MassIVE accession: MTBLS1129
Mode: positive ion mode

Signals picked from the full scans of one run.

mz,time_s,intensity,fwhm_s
701.391,189,6.5e3,3
282.907,189,4.1e3,3
713.422,189,4.0e3,3
229.139,189,1.4e4,4
713.687,189,4.7e3,3
239.088,190,3.1e4,3
260.185,190,1.1e4,2
217.107,190,7.5e3,3
919.136,190,4.8e3,4
918.989,190,3.8e3,3
282.903,190,4.0e3,9
241.105,191,1.3e4,2
272.936,191,9.9e3,3
740.462,191,1.5e4,2
521.806,191,5.5e3,2
477.306,191,5.1e3,3
745.416,191,5.0e3,3
505.298,191,4.2e3,2
370.734,191,4.1e3,3
286.227,193,6.6e4,2
430.243,193,2.4e4,3
271.117,193,5.8e3,3
784.490,194,1.3e4,2
239.969,194,1.0e4,3
392.750,194,6.4e3,2
401.261,194,4.9e3,2
789.442,194,4.2e3,2
689.897,194,4.9e3,2
671.843,195,3.9e3,3
339.046,196,4.0e4,3
450.040,196,2.2e4,3
215.049,196,2.1e4,3
472.023,196,1.1e4,3
411.005,196,7.0e3,2
367.041,196,6.9e3,3
445.085,196,3.7e3,3
622.348,196,4.9e4,2
641.322,196,1.7e4,2
427.883,196,1.3e4,2
563.811,196,5.5e3,3
652.312,196,4.8e3,2
660.297,196,4.6e3,2
633.340,196,1.5e4,3
259.203,196,1.2e4,3
695.961,196,3.8e3,3
828.515,196,1.2e4,2
414.762,196,5.9e3,2
833.468,196,4.5e3,2
718.029,196,4.0e3,2
423.277,197,8.1e3,2
553.780,197,6.6e3,3
553.529,197,5.8e3,3
203.063,197,8.5e3,5
299.110,198,1.8e4,3
315.077,198,3.7e3,3
445.289,199,1.2e4,3
872.542,199,9.3e3,2
436.773,199,5.6e3,3
447.764,199,4.6e3,2
257.975,199,7.7e3,2
285.131,199,1.0e4,3
526.334,199,4.4e3,3
369.145,199,3.8e3,3
185.115,200,1.6e4,2
714.898,200,1.2e4,4
952.410,200,8.2e3,4
659.829,200,7.6e3,5
715.065,200,5.3e3,4
659.982,200,4.9e3,5
743.393,200,4.2e3,2
247.083,200,3.8e3,2
714.731,200,1.7e4,4
779.882,200,1.1e4,2
705.310,200,1.0e4,3
952.524,200,1.0e4,5
952.633,200,9.5e3,5
257.979,200,7.9e3,13
846.168,200,7.7e3,5
857.770,200,6.6e3,5
766.703,200,6.5e3,3
830.761,200,5.1e3,1
769.609,200,3.8e3,3
906.007,200,3.7e3,3
857.573,201,1.3e4,3
705.142,201,1.2e4,3
952.856,201,6.9e3,5
830.596,201,6.6e3,3
766.855,201,5.3e3,2
939.851,201,5.0e3,3
779.610,201,2.0e4,4
467.301,201,1.5e4,2
857.472,201,1.5e4,5
952.744,201,8.8e3,4
916.566,201,7.7e3,2
548.346,201,6.4e3,3
846.269,201,6.0e3,4
651.059,201,5.5e3,3
469.779,201,5.4e3,3
952.969,201,5.2e3,5
550.825,201,3.7e3,2
272.936,201,9.7e3,4
458.787,201,5.7e3,2
952.299,201,5.3e3,4
857.875,201,4.5e3,5
240.150,201,1.6e4,2
779.792,201,1.3e4,4
536.280,202,1.1e4,3
282.907,202,4.1e3,12
939.738,202,3.7e3,3
939.961,202,5.4e3,4
940.184,202,4.9e3,5
766.782,202,4.7e3,3
594.298,202,5.5e3,3
257.138,202,4.1e3,3
570.358,203,7.3e3,2
594.547,203,7.2e3,3
639.027,203,5.7e3,3
572.835,203,4.0e3,2
489.316,203,1.9e4,2
491.793,203,6.7e3,2
960.594,203,6.7e3,2
480.803,203,5.8e3,2
998.756,204,4.0e3,5
592.372,204,9.5e3,2
185.022,205,8.3e3,36
933.063,205,5.7e3,7
511.328,205,2.2e4,2
513.806,205,6.9e3,3
502.815,205,6.4e3,2
584.354,205,4.2e3,2
881.337,205,4.0e3,2
203.063,206,1.2e4,3
991.503,206,4.5e3,4
614.385,206,9.8e3,2
616.864,206,4.4e3,2
881.226,206,5.0e3,4
282.903,206,4.2e3,7
637.865,207,4.2e3,2
533.341,207,2.7e4,2
535.820,207,8.0e3,3
638.366,207,5.4e3,2
524.828,207,5.1e3,3
636.398,207,1.0e4,3
555.355,208,2.9e4,2
557.832,208,9.6e3,2
546.840,208,5.1e3,2
658.411,209,9.3e3,3
660.889,209,4.5e3,2
239.969,209,1.1e4,2
304.247,209,1.1e4,3
284.057,210,5.3e3,4
229.143,210,4.4e3,5
577.367,210,3.2e4,3
579.845,210,9.8e3,3
262.077,210,9.7e3,3
331.210,210,9.6e3,4
680.422,210,8.6e3,2
118.122,210,6.8e3,5
568.857,210,4.6e3,3
682.904,210,3.7e3,3
184.003,211,1.1e4,122
98.985,211,5.1e3,3
183.079,211,4.2e3,3
298.045,211,4.7e4,1
316.055,211,1.8e4,1
198.940,211,1.5e4,5
318.878,211,1.2e4,2
231.908,211,9.0e3,60
101.950,211,7.8e3,1
280.097,211,6.8e3,2
100.112,211,4.2e3,1
239.966,211,1.2e4,63
272.933,211,1.0e4,35
90.526,211,4.6e3,111
599.379,212,3.3e4,2
430.332,212,1.4e4,3
448.340,212,1.1e4,2
601.856,212,9.5e3,2
702.438,212,7.5e3,2
590.867,212,4.6e3,2
282.907,212,4.3e3,4
428.318,212,1.2e4,3
272.936,212,9.8e3,2
171.150,213,1.9e4,2
724.447,213,6.1e3,2
282.903,213,4.1e3,2
621.394,213,3.0e4,2
712.048,213,9.6e3,2
623.872,213,9.3e3,2
724.453,213,4.8e3,2
612.875,213,3.9e3,2
199.188,214,4.0e3,180
126.989,214,4.2e3,164
257.975,214,7.9e3,3
643.406,214,3.0e4,2
645.882,214,8.6e3,2
746.464,214,4.0e3,3
429.274,214,4.0e3,3
434.948,214,3.9e3,3
608.303,214,3.8e3,2
118.122,215,6.8e3,3
82.014,215,3.8e3,132
282.907,216,4.4e3,4
451.275,216,4.2e3,3
665.419,216,2.7e4,3
667.900,216,7.5e3,2
449.626,216,6.6e3,3
156.041,216,5.2e3,117
443.948,216,4.7e3,3
695.881,216,8.4e3,2
667.894,216,6.8e3,3
61.008,216,4.0e3,84
236.168,217,5.1e3,9
430.544,217,6.5e4,2
687.433,217,2.6e4,3
430.705,217,1.7e4,2
149.060,217,1.5e4,3
464.301,217,9.7e3,3
448.342,217,8.5e3,3
217.104,217,8.5e3,3
689.909,217,8.1e3,3
118.065,217,7.9e3,9
458.624,217,5.4e3,3
199.130,217,5.3e3,2
295.049,217,5.0e3,3
465.951,217,4.6e3,3
257.979,218,7.5e3,14
646.573,218,6.0e3,3
646.325,218,4.5e3,3
312.152,218,3.8e3,3
352.192,219,6.9e4,2
709.445,219,2.5e4,3
478.976,219,1.3e4,2
272.936,219,1.0e4,3
711.923,219,8.7e3,3
480.626,219,6.7e3,3
473.301,219,6.0e3,3
736.397,219,7.7e3,3
736.147,219,4.3e3,3
234.203,219,3.8e3,3
731.458,219,2.6e4,2
493.650,220,1.7e4,3
81.521,220,1.2e4,81
733.937,220,8.3e3,3
495.300,220,7.8e3,3
487.973,220,7.0e3,2
371.265,220,4.0e3,21
198.185,220,3.1e4,206
142.976,221,2.4e4,121
753.470,221,2.3e4,2
508.327,221,2.0e4,2
509.979,221,9.8e3,2
755.950,221,7.9e3,3
502.650,221,7.6e3,2
282.903,221,4.4e3,4
703.574,221,7.4e3,22
775.484,222,2.3e4,3
517.326,222,7.2e3,3
777.960,222,7.2e3,3
523.001,222,2.5e4,3
524.652,222,1.1e4,3
511.650,222,3.7e3,3
537.678,223,2.9e4,2
797.498,223,2.1e4,2
539.330,223,1.2e4,3
799.976,223,7.5e3,2
532.002,223,7.3e3,2
218.151,223,4.7e3,18
118.065,223,7.1e3,2
857.459,224,4.3e3,3
256.954,224,3.9e3,74
552.353,224,3.1e4,2
819.510,224,2.0e4,2
546.677,224,7.8e3,2
821.985,224,7.4e3,3
540.999,224,4.3e3,2
554.002,224,1.3e4,2
171.992,224,3.6e3,109
282.907,225,4.3e3,3
567.030,225,3.4e4,2
841.523,225,2.0e4,2
568.678,225,1.5e4,2
272.933,225,1.0e4,14
561.353,225,7.8e3,2
843.997,225,6.2e3,2
555.674,225,4.5e3,2
337.226,225,4.8e3,3
570.352,225,3.9e3,2
581.702,226,3.7e4,2
863.537,226,1.6e4,2
583.354,226,1.5e4,2
326.084,226,7.3e3,3
264.121,226,6.4e3,3
866.015,226,5.6e3,3
576.027,226,7.1e3,2
112.978,226,1.2e4,120
596.378,227,3.6e4,2
885.549,227,1.6e4,2
598.031,227,1.4e4,2
590.702,227,7.8e3,2
888.026,227,6.2e3,2
282.903,227,4.4e3,15
611.055,228,3.5e4,3
907.562,228,1.5e4,2
612.707,228,1.5e4,3
385.147,228,8.8e3,3
605.376,228,6.9e3,3
910.037,228,5.2e3,2
118.065,228,7.3e3,14
473.808,228,5.5e3,2
475.042,228,4.7e3,3
474.055,228,4.7e3,3
475.294,228,4.0e3,3
625.731,229,3.6e4,3
929.574,229,1.6e4,3
627.381,229,1.3e4,3
758.568,229,9.3e3,15
257.975,229,6.6e3,3
620.053,229,6.4e3,3
932.051,229,5.3e3,3
469.550,229,3.6e3,2
629.046,229,4.2e3,2
480.559,229,4.0e3,3
951.585,229,1.5e4,2
642.057,229,1.3e4,2
484.814,229,8.4e3,2
485.062,229,7.6e3,3
954.062,229,5.9e3,3
640.406,230,3.2e4,2
485.066,230,6.8e3,2
486.301,230,6.2e3,3
634.727,230,5.7e3,2
486.050,230,5.6e3,3
480.810,230,4.8e3,3
872.222,230,4.9e3,3
126.989,230,4.3e3,20
315.178,230,4.2e3,3
430.331,230,7.1e4,3
655.081,230,3.1e4,2
973.600,230,1.4e4,3
656.730,230,1.3e4,3
495.820,230,1.1e4,3
496.070,230,1.0e4,2
497.056,230,7.7e3,3
497.308,230,7.0e3,3
491.814,230,6.3e3,3
491.562,230,5.5e3,2
976.076,230,5.2e3,3
649.402,230,5.2e3,3
871.970,230,4.2e3,3
669.755,231,3.0e4,2
507.077,231,1.4e4,2
508.061,231,9.9e3,2
257.979,231,6.8e3,10
759.571,231,4.5e3,22
664.077,231,4.2e3,2
506.824,231,1.4e4,3
671.406,231,1.4e4,2
995.612,231,1.3e4,2
508.315,231,9.7e3,3
502.568,231,6.4e3,3
502.819,231,5.8e3,3
998.093,231,4.3e3,3
199.189,231,4.2e3,21
517.828,231,1.6e4,4
684.431,232,2.9e4,3
518.083,232,1.8e4,3
517.834,232,1.7e4,3
519.069,232,1.2e4,3
686.081,232,1.2e4,2
519.320,232,1.2e4,3
513.827,232,8.0e3,2
513.573,232,7.4e3,2
353.233,232,5.4e3,3
678.754,232,4.2e3,2
124.086,232,6.3e3,44
518.583,232,4.9e3,2
520.571,232,4.2e3,2
699.107,232,3.1e4,2
529.091,232,2.3e4,2
528.838,232,2.0e4,2
530.077,232,1.3e4,2
700.761,232,1.3e4,3
524.833,232,8.7e3,2
524.581,232,7.5e3,3
529.590,232,6.0e3,2
530.327,233,1.4e4,2
540.598,233,6.8e3,3
537.077,233,4.5e3,2
713.781,233,3.0e4,3
540.096,233,2.7e4,3
539.846,233,2.5e4,3
541.334,233,1.6e4,3
541.083,233,1.6e4,3
715.432,233,1.2e4,3
535.840,233,8.0e3,3
535.589,233,7.4e3,3
541.835,233,4.1e3,2
448.342,233,3.8e3,3
536.824,233,3.7e3,2
